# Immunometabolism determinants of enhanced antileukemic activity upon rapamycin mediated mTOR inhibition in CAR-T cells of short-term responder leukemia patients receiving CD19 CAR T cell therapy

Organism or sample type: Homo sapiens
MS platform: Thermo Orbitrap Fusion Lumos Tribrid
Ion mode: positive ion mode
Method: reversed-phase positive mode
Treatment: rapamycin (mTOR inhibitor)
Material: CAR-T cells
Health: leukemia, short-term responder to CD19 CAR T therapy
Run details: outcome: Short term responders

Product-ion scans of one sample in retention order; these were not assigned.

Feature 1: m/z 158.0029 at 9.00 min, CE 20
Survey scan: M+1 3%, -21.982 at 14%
BEGIN PEAKS
[106.9917, 1000]
[125.0023, 379]
[78.9968, 241]
[97.0074, 185]
[114.9712, 92]
[55.9342, 89]
[111.9680, 76]
[96.9606, 63]
[95.0853, 47]
[139.9820, 46]
[102.0913, 40]
[116.9661, 33]
[97.9914, 32]
[135.9450, 32]
[56.9647, 30]
[40.0236, 27]
[98.0677, 27]
[42.9911, 26]
END PEAKS

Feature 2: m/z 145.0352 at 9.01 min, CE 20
BEGIN PEAKS
[122.0190, 1000]
[121.9659, 605]
[103.9554, 318]
[104.0084, 187]
[62.9289, 116]
[75.0258, 35]
[131.9614, 32]
[99.0438, 26]
[43.0177, 25]
[93.0364, 25]
[116.9659, 20]
END PEAKS

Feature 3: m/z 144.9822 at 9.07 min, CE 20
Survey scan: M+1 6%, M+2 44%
BEGIN PEAKS
[122.0189, 1000]
[121.9658, 967]
[103.9553, 503]
[104.0084, 211]
[62.9288, 159]
[131.9615, 57]
[75.0258, 40]
[93.0363, 39]
[144.9819, 29]
[99.0438, 28]
END PEAKS

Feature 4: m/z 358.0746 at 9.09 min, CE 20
BEGIN PEAKS
[313.0812, 1000]
[248.0619, 842]
[224.0072, 555]
[295.0711, 486]
[250.0776, 391]
[296.0786, 276]
[282.0672, 256]
[358.0739, 196]
[232.0670, 173]
[242.0176, 129]
[225.0148, 124]
[179.0141, 116]
[341.0715, 114]
[230.0517, 103]
[268.0881, 91]
[266.0727, 78]
[219.0319, 75]
[161.0035, 63]
END PEAKS

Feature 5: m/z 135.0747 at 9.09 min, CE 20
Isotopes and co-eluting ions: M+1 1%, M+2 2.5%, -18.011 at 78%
BEGIN PEAKS
[59.0675, 1000]
[88.0657, 714]
[117.0639, 336]
[106.0762, 244]
[62.0590, 132]
[135.0744, 57]
[45.0244, 43]
END PEAKS

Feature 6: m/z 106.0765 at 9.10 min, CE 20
BEGIN PEAKS
[59.0675, 1000]
[106.0762, 328]
[62.0590, 232]
[88.0657, 83]
[45.0244, 43]
END PEAKS

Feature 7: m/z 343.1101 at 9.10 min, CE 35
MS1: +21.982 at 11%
BEGIN PEAKS
[209.0426, 1000]
[191.0321, 742]
[227.0534, 154]
[173.0215, 142]
[146.0390, 77]
[164.0494, 53]
[209.9827, 22]
END PEAKS

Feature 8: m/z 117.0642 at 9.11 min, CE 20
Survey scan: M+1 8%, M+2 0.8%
BEGIN PEAKS
[59.0675, 1000]
[88.0657, 712]
[117.0639, 86]
[72.0708, 55]
[58.0277, 44]
[72.0441, 21]
END PEAKS

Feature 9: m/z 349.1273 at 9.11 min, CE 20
BEGIN PEAKS
[197.0489, 1000]
[329.1207, 136]
[215.0599, 105]
[286.0758, 64]
[304.0866, 53]
[284.1278, 35]
[311.1103, 25]
[293.1001, 25]
[331.1161, 23]
[259.0930, 21]
END PEAKS

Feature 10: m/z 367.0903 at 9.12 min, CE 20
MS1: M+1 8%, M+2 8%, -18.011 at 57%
BEGIN PEAKS
[304.0867, 1000]
[286.0761, 785]
[259.0933, 706]
[349.0797, 395]
[233.0228, 231]
[367.0899, 212]
[188.0296, 194]
[215.0123, 129]
[331.0688, 94]
[322.0968, 71]
[305.0867, 37]
[251.0332, 27]
[287.0758, 24]
[170.0184, 23]
[117.0640, 20]
END PEAKS

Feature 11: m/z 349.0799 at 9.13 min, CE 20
BEGIN PEAKS
[197.0489, 1000]
[329.1208, 158]
[215.0598, 119]
[286.0760, 62]
[304.0867, 43]
[284.1279, 38]
[311.1099, 21]
END PEAKS

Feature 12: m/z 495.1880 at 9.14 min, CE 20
BEGIN PEAKS
[343.1096, 1000]
END PEAKS

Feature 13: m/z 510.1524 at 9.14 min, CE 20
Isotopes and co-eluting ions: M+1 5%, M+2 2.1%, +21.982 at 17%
BEGIN PEAKS
[358.0742, 1000]
[313.0813, 115]
[295.0708, 48]
[359.0799, 41]
END PEAKS

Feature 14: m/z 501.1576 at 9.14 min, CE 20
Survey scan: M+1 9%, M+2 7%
BEGIN PEAKS
[367.0899, 1000]
[349.0795, 866]
[304.0866, 241]
[286.0760, 110]
[331.0690, 89]
[259.0930, 53]
[368.0893, 47]
[350.0788, 38]
[349.1145, 36]
[322.0964, 27]
[215.0121, 25]
END PEAKS

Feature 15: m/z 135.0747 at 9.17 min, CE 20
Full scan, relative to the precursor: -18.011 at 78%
BEGIN PEAKS
[59.0675, 1000]
[88.0657, 686]
[117.0639, 302]
[106.0762, 225]
[62.0590, 145]
[135.0745, 63]
[45.0244, 47]
[107.0853, 27]
END PEAKS

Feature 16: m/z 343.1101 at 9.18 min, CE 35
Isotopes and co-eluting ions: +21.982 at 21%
BEGIN PEAKS
[209.0426, 1000]
[191.0321, 728]
[209.9824, 251]
[227.0534, 133]
[173.0215, 114]
[132.0050, 106]
[227.9930, 76]
[161.0030, 71]
[164.0490, 59]
[146.0387, 53]
[238.9812, 50]
[211.9340, 46]
[113.9942, 43]
[163.0420, 30]
[239.7716, 29]
[54.0500, 29]
[186.7756, 28]
[298.6836, 28]
END PEAKS

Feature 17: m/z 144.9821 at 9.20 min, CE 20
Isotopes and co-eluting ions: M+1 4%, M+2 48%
BEGIN PEAKS
[121.9659, 1000]
[122.0189, 916]
[103.9553, 497]
[104.0084, 181]
[62.9288, 164]
[131.9614, 59]
[75.0258, 37]
[93.0363, 30]
[144.9819, 28]
[99.0438, 26]
END PEAKS

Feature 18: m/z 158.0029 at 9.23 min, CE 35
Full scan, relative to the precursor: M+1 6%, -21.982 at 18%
BEGIN PEAKS
[97.0074, 1000]
[78.9968, 646]
[56.9646, 387]
[106.9917, 297]
[59.0674, 232]
[55.9342, 140]
[125.0022, 131]
[42.0337, 112]
[97.9910, 45]
[60.9863, 39]
[90.9475, 39]
[74.9374, 36]
[43.0177, 36]
[72.9368, 34]
[63.0019, 30]
[154.1355, 30]
[95.0851, 26]
[150.0130, 25]
END PEAKS

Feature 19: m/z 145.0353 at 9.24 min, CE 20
BEGIN PEAKS
[122.0190, 1000]
[121.9659, 877]
[103.9553, 453]
[104.0084, 191]
[62.9288, 161]
[131.9615, 64]
[93.0364, 41]
[75.0258, 39]
[99.0438, 20]
END PEAKS

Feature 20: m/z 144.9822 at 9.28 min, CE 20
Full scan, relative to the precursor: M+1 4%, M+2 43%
BEGIN PEAKS
[122.0190, 1000]
[121.9659, 892]
[103.9553, 472]
[62.9288, 186]
[104.0084, 185]
[131.9615, 59]
[75.0258, 43]
[144.9818, 32]
[93.0364, 27]
[99.0439, 25]
END PEAKS

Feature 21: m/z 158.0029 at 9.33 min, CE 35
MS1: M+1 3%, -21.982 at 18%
BEGIN PEAKS
[97.0073, 1000]
[78.9968, 827]
[106.9917, 325]
[55.9342, 187]
[56.9646, 170]
[125.0023, 144]
[57.0697, 94]
[59.0675, 88]
[116.9661, 74]
[60.9863, 68]
[72.9370, 57]
[46.0285, 50]
[43.0178, 50]
[95.0854, 47]
[102.0913, 47]
[90.9475, 47]
[74.9372, 39]
[114.9714, 37]
END PEAKS

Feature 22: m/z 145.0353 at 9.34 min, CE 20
BEGIN PEAKS
[122.0190, 1000]
[121.9659, 990]
[103.9553, 532]
[104.0084, 195]
[62.9288, 183]
[131.9614, 62]
[93.0364, 34]
[75.0258, 31]
END PEAKS

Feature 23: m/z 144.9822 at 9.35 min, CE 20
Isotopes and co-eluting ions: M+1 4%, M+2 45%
BEGIN PEAKS
[121.9659, 1000]
[122.0190, 879]
[103.9553, 534]
[62.9288, 197]
[104.0084, 149]
[131.9614, 61]
[93.0364, 28]
[144.9819, 25]
[99.0438, 23]
[75.0259, 23]
[43.0177, 21]
[81.0141, 20]
END PEAKS

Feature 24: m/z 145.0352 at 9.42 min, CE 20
BEGIN PEAKS
[121.9659, 1000]
[122.0190, 994]
[103.9554, 508]
[104.0084, 205]
[62.9289, 167]
[131.9615, 61]
[93.0364, 37]
[75.0259, 36]
[99.0440, 27]
END PEAKS

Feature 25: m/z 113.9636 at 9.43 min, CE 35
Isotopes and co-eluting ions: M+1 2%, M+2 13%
BEGIN PEAKS
[71.0289, 1000]
[91.0571, 200]
[73.0466, 195]
[80.0342, 153]
[42.0337, 126]
[72.9369, 120]
[62.0236, 87]
[82.0135, 82]
[90.9475, 62]
[58.9976, 46]
[79.0540, 40]
[58.0650, 39]
[100.0242, 38]
[41.0384, 37]
[43.0177, 36]
[40.9871, 33]
[44.0130, 32]
[69.0697, 27]
END PEAKS

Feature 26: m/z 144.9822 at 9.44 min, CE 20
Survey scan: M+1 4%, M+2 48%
BEGIN PEAKS
[121.9659, 1000]
[122.0190, 765]
[103.9553, 514]
[62.9289, 177]
[104.0084, 146]
[131.9614, 65]
[144.9818, 38]
[93.0363, 31]
[75.0258, 29]
[99.0438, 23]
END PEAKS

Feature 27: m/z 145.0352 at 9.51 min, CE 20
BEGIN PEAKS
[121.9659, 1000]
[122.0190, 824]
[103.9553, 555]
[62.9289, 182]
[104.0084, 154]
[131.9615, 61]
[75.0259, 35]
[93.0364, 31]
END PEAKS

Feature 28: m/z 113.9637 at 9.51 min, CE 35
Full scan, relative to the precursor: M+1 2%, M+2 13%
BEGIN PEAKS
[71.0289, 1000]
[73.0466, 189]
[80.0341, 167]
[91.0571, 163]
[72.9369, 107]
[42.0337, 102]
[62.0236, 101]
[82.0135, 72]
[100.0241, 48]
[79.0540, 41]
[41.0385, 39]
[58.0649, 37]
[44.0130, 37]
[69.0697, 36]
[58.9976, 33]
[43.0541, 30]
[55.0540, 30]
[61.0102, 29]
END PEAKS

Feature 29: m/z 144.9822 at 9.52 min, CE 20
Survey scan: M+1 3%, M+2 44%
BEGIN PEAKS
[121.9659, 1000]
[122.0190, 675]
[103.9553, 525]
[62.9288, 184]
[104.0084, 125]
[131.9614, 62]
[144.9818, 34]
[75.0259, 30]
[93.0363, 27]
END PEAKS

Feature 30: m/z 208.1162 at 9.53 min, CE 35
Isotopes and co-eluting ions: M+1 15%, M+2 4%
BEGIN PEAKS
[84.9594, 1000]
[121.0838, 572]
[104.0573, 115]
[102.9700, 74]
[132.0521, 59]
[42.0337, 49]
[108.0520, 35]
[162.1105, 25]
END PEAKS

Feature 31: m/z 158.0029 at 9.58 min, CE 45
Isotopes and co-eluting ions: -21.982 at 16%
BEGIN PEAKS
[97.0073, 1000]
[78.9968, 664]
[55.9342, 143]
[106.9917, 102]
[60.9863, 79]
[41.0385, 64]
[72.9369, 61]
[143.0727, 59]
[56.9646, 51]
[43.0177, 49]
[75.9351, 40]
[116.9661, 37]
[115.0536, 36]
[63.0019, 35]
[74.9374, 34]
[46.0287, 33]
[57.0698, 33]
[92.9479, 30]
END PEAKS

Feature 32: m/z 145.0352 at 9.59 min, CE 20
BEGIN PEAKS
[121.9659, 1000]
[122.0189, 719]
[103.9553, 529]
[62.9288, 180]
[104.0084, 143]
[131.9615, 61]
[75.0259, 35]
[93.0364, 29]
END PEAKS

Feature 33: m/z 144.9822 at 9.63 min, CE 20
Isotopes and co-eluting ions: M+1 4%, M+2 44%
BEGIN PEAKS
[121.9659, 1000]
[122.0190, 800]
[103.9553, 542]
[62.9288, 172]
[104.0084, 133]
[131.9615, 54]
[75.0259, 46]
[144.9819, 32]
[93.0364, 31]
END PEAKS

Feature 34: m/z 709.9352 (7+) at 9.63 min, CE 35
BEGIN PEAKS
[655.9483, 1000]
[655.7476, 993]
[830.9051, 742]
[831.4072, 641]
[773.8970, 625]
[655.5475, 602]
[774.1480, 563]
[106.0497, 539]
[826.6824, 458]
[656.1489, 454]
[129.1021, 439]
[635.5256, 392]
[826.4313, 391]
[773.6470, 350]
[635.3248, 350]
[822.4037, 347]
[821.9053, 307]
[778.3845, 298]
END PEAKS

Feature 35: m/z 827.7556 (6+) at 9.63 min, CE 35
BEGIN PEAKS
[830.9045, 1000]
[129.1021, 989]
[831.4073, 776]
[935.9734, 649]
[773.8971, 620]
[774.1479, 519]
[936.4752, 514]
[773.6466, 512]
[825.0869, 443]
[993.5051, 415]
[769.3929, 414]
[745.3868, 406]
[769.6434, 402]
[819.4330, 371]
[826.1801, 342]
[226.1187, 316]
[950.8146, 312]
[774.3988, 312]
END PEAKS

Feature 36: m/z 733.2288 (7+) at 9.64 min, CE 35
BEGIN PEAKS
[831.4070, 1000]
[830.9053, 986]
[106.0497, 895]
[129.1020, 547]
[677.3499, 519]
[677.7517, 461]
[677.5530, 460]
[831.9078, 447]
[778.3846, 429]
[822.4016, 418]
[655.7477, 412]
[673.9484, 346]
[822.9045, 343]
[821.9006, 335]
[671.3494, 313]
[778.8861, 309]
[677.1504, 302]
[826.4290, 289]
END PEAKS

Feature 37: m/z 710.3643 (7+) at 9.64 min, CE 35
BEGIN PEAKS
[655.7465, 1000]
[655.9472, 785]
[656.1475, 635]
[830.9036, 593]
[831.4048, 514]
[129.1018, 480]
[106.0495, 469]
[656.3500, 442]
[635.5247, 398]
[635.3232, 377]
[826.4290, 368]
[774.1465, 365]
[773.8941, 351]
[655.5457, 350]
[826.6805, 344]
[822.4023, 334]
[778.3826, 282]
[821.9045, 239]
END PEAKS

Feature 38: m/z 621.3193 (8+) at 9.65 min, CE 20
BEGIN PEAKS
[695.0706, 1000]
[694.7845, 900]
[694.9274, 726]
[695.2135, 519]
[619.1922, 499]
[694.6414, 458]
[619.0673, 402]
[618.9419, 396]
[621.3178, 324]
[619.3169, 235]
[618.8170, 191]
[695.3575, 141]
[676.3493, 113]
[106.0499, 113]
[619.4420, 108]
[676.4933, 106]
[690.9293, 99]
[691.0720, 99]
END PEAKS

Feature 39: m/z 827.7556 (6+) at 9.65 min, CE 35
BEGIN PEAKS
[129.1020, 1000]
[830.9044, 934]
[773.8964, 700]
[831.4064, 646]
[935.9725, 591]
[773.6456, 589]
[774.1476, 533]
[936.4771, 416]
[826.1806, 370]
[825.0871, 359]
[993.5073, 350]
[769.6431, 325]
[226.1187, 325]
[745.1365, 322]
[827.7555, 321]
[745.3861, 319]
[1005.4479, 317]
[769.8923, 306]
END PEAKS

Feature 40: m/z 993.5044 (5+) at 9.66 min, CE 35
BEGIN PEAKS
[993.5054, 1000]
[129.1019, 809]
[1148.5901, 508]
[226.1186, 358]
[990.5061, 327]
[1148.8397, 296]
[989.9048, 270]
[244.1289, 267]
[826.6813, 250]
[1149.0872, 244]
[990.1036, 220]
[826.4311, 214]
[830.9041, 212]
[1101.5701, 212]
[1148.3367, 211]
[972.4967, 204]
[1101.9058, 201]
[1005.4474, 191]
END PEAKS

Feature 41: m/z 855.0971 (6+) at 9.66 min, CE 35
BEGIN PEAKS
[830.9055, 1000]
[129.1020, 876]
[845.9254, 860]
[841.0906, 729]
[846.2593, 704]
[831.4075, 698]
[935.9724, 640]
[846.0908, 626]
[936.4732, 604]
[773.8948, 424]
[843.4221, 420]
[843.2589, 377]
[840.9240, 375]
[853.4330, 364]
[841.2586, 361]
[149.6152, 356]
[826.4296, 339]
[828.0898, 296]
END PEAKS

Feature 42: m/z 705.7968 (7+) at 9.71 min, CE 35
BEGIN PEAKS
[788.2245, 1000]
[788.4249, 929]
[788.6254, 824]
[888.4628, 780]
[886.3604, 748]
[887.9611, 705]
[774.4183, 586]
[774.0170, 577]
[774.2177, 540]
[888.9639, 358]
[887.3629, 335]
[788.8251, 309]
[569.2567, 307]
[811.2418, 290]
[788.0240, 289]
[129.1023, 276]
[811.0420, 248]
[810.8414, 239]
END PEAKS

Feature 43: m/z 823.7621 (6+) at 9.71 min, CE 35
BEGIN PEAKS
[887.9617, 1000]
[823.7622, 936]
[888.4631, 883]
[985.2785, 605]
[886.3608, 583]
[985.0285, 582]
[967.5196, 555]
[129.1021, 491]
[985.5291, 459]
[967.2701, 449]
[888.9647, 421]
[916.8781, 376]
[917.0787, 367]
[967.7698, 345]
[916.6776, 292]
[984.7780, 281]
[887.3636, 257]
[820.7595, 242]
END PEAKS

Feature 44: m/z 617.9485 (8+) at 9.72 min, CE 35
BEGIN PEAKS
[788.2239, 1000]
[569.2558, 790]
[788.4239, 664]
[657.1885, 644]
[774.0168, 636]
[774.2176, 570]
[657.3556, 567]
[788.6252, 558]
[887.9611, 556]
[657.0214, 475]
[764.0660, 422]
[764.3997, 414]
[773.8155, 411]
[788.0232, 406]
[656.8546, 398]
[675.8687, 396]
[774.4175, 381]
[888.4627, 368]
END PEAKS

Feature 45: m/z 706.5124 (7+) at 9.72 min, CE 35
BEGIN PEAKS
[788.2250, 1000]
[788.4257, 855]
[886.3610, 691]
[887.9624, 674]
[788.6261, 638]
[888.4635, 605]
[774.0173, 599]
[774.4185, 447]
[774.2179, 375]
[788.8264, 365]
[888.9650, 352]
[887.3637, 313]
[774.6191, 299]
[129.1020, 289]
[569.2567, 266]
[810.8416, 259]
[789.0272, 257]
[788.0239, 225]
END PEAKS

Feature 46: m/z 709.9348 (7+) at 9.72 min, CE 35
BEGIN PEAKS
[655.7474, 1000]
[655.9478, 952]
[830.9041, 853]
[655.5467, 705]
[106.0497, 598]
[129.1020, 585]
[773.8965, 582]
[774.1468, 566]
[831.4092, 563]
[656.1483, 476]
[826.6816, 389]
[822.4051, 377]
[826.4305, 352]
[831.9075, 345]
[819.6818, 344]
[778.3838, 342]
[638.7296, 333]
[769.3912, 327]
END PEAKS

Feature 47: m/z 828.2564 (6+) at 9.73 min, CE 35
BEGIN PEAKS
[129.1020, 1000]
[830.9041, 906]
[831.4064, 650]
[773.8963, 603]
[774.1468, 522]
[936.4745, 510]
[773.6458, 475]
[826.4297, 474]
[828.2563, 454]
[826.6805, 419]
[819.4316, 416]
[935.9720, 396]
[993.5059, 388]
[825.4199, 386]
[769.8909, 379]
[825.0861, 376]
[936.9763, 346]
[745.3865, 342]
END PEAKS

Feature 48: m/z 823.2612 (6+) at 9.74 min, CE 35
BEGIN PEAKS
[887.9617, 1000]
[888.4633, 960]
[985.2789, 637]
[886.3608, 553]
[888.9653, 539]
[985.5289, 539]
[129.1020, 528]
[985.0285, 488]
[967.5185, 440]
[985.7794, 431]
[916.8784, 391]
[967.7703, 371]
[917.0791, 312]
[967.2702, 294]
[887.3640, 272]
[226.1187, 248]
[592.3112, 240]
[968.0214, 236]
END PEAKS

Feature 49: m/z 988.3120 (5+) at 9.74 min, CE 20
BEGIN PEAKS
[988.3191, 1000]
[109.8116, 28]
[109.7894, 20]
[109.8338, 16]
[109.7671, 15]
[109.8560, 11]
[109.8164, 7]
[979.3082, 7]
[978.9183, 6]
[984.9138, 6]
[985.3203, 5]
[979.5134, 5]
[984.7230, 5]
END PEAKS

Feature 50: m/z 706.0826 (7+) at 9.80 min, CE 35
BEGIN PEAKS
[788.4251, 1000]
[887.9619, 731]
[788.2249, 716]
[886.3604, 708]
[788.6259, 650]
[774.2180, 594]
[888.4634, 530]
[774.0176, 505]
[788.0237, 356]
[774.4182, 343]
[888.9653, 310]
[887.3639, 287]
[811.0409, 258]
[129.1020, 249]
[788.8264, 216]
[784.8215, 214]
[569.2565, 212]
[773.8162, 203]
END PEAKS

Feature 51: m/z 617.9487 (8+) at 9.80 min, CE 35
BEGIN PEAKS
[569.2563, 1000]
[788.6255, 825]
[788.2247, 815]
[657.0228, 746]
[788.4253, 723]
[675.8688, 613]
[706.8809, 583]
[774.0162, 571]
[764.0670, 561]
[657.1887, 557]
[887.9636, 551]
[689.9340, 456]
[707.0470, 437]
[592.3108, 436]
[774.6192, 435]
[129.1020, 435]
[788.0242, 429]
[676.0369, 424]
END PEAKS

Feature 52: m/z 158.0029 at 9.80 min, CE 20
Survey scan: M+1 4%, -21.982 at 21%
BEGIN PEAKS
[106.9917, 1000]
[125.0023, 448]
[78.9967, 245]
[95.0853, 229]
[97.0074, 219]
[114.9713, 75]
[55.9342, 66]
[112.0752, 41]
[98.0680, 41]
[43.0177, 41]
[76.0391, 39]
[96.9605, 38]
[112.9402, 37]
[47.0375, 37]
[57.0697, 36]
[90.9511, 32]
END PEAKS

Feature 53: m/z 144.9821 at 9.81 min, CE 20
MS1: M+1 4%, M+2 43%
BEGIN PEAKS
[121.9659, 1000]
[122.0190, 652]
[103.9554, 525]
[62.9289, 168]
[104.0085, 133]
[131.9615, 64]
[75.0259, 49]
[93.0364, 46]
[144.9819, 42]
[81.0141, 21]
END PEAKS

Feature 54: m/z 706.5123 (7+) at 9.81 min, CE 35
BEGIN PEAKS
[788.2248, 1000]
[886.3605, 901]
[788.4253, 878]
[887.9628, 790]
[774.0177, 764]
[888.4627, 763]
[788.6252, 626]
[774.2181, 471]
[888.9647, 411]
[569.2568, 385]
[774.4198, 383]
[789.0267, 339]
[887.3652, 337]
[129.1020, 302]
[788.0217, 296]
[811.0422, 273]
[757.3176, 257]
[788.8254, 241]
END PEAKS

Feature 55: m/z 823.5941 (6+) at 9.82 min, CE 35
BEGIN PEAKS
[887.9619, 1000]
[888.4633, 821]
[823.5957, 762]
[985.0284, 576]
[985.2787, 555]
[886.3605, 512]
[129.1020, 445]
[985.5286, 406]
[967.5212, 386]
[967.2689, 382]
[888.9649, 304]
[820.7605, 274]
[916.8768, 273]
[916.6777, 270]
[226.1187, 244]
[984.7763, 241]
[917.0784, 226]
[887.3647, 191]
END PEAKS

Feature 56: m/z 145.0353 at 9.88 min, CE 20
BEGIN PEAKS
[121.9659, 1000]
[122.0190, 611]
[103.9553, 556]
[62.9288, 180]
[104.0084, 119]
[131.9614, 70]
[75.0258, 53]
[93.0364, 48]
END PEAKS

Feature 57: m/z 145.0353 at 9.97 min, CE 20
BEGIN PEAKS
[121.9659, 1000]
[103.9554, 553]
[122.0190, 524]
[62.9289, 181]
[104.0084, 103]
[131.9615, 58]
[75.0259, 58]
[93.0364, 47]
[81.0141, 22]
END PEAKS

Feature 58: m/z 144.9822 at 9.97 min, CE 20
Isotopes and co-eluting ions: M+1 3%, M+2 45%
BEGIN PEAKS
[121.9659, 1000]
[103.9553, 551]
[122.0190, 540]
[62.9289, 190]
[104.0084, 110]
[131.9614, 69]
[75.0259, 61]
[93.0364, 50]
[144.9819, 35]
[81.0141, 24]
END PEAKS

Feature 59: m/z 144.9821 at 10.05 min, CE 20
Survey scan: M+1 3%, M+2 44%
BEGIN PEAKS
[121.9659, 1000]
[103.9553, 504]
[122.0189, 488]
[62.9288, 186]
[104.0084, 109]
[75.0258, 73]
[131.9615, 64]
[93.0364, 52]
[144.9818, 44]
[81.0140, 25]
END PEAKS

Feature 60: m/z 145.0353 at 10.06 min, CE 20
BEGIN PEAKS
[121.9659, 1000]
[103.9553, 523]
[122.0190, 459]
[62.9288, 173]
[104.0084, 89]
[75.0258, 72]
[131.9614, 57]
[93.0364, 52]
[81.0140, 24]
END PEAKS
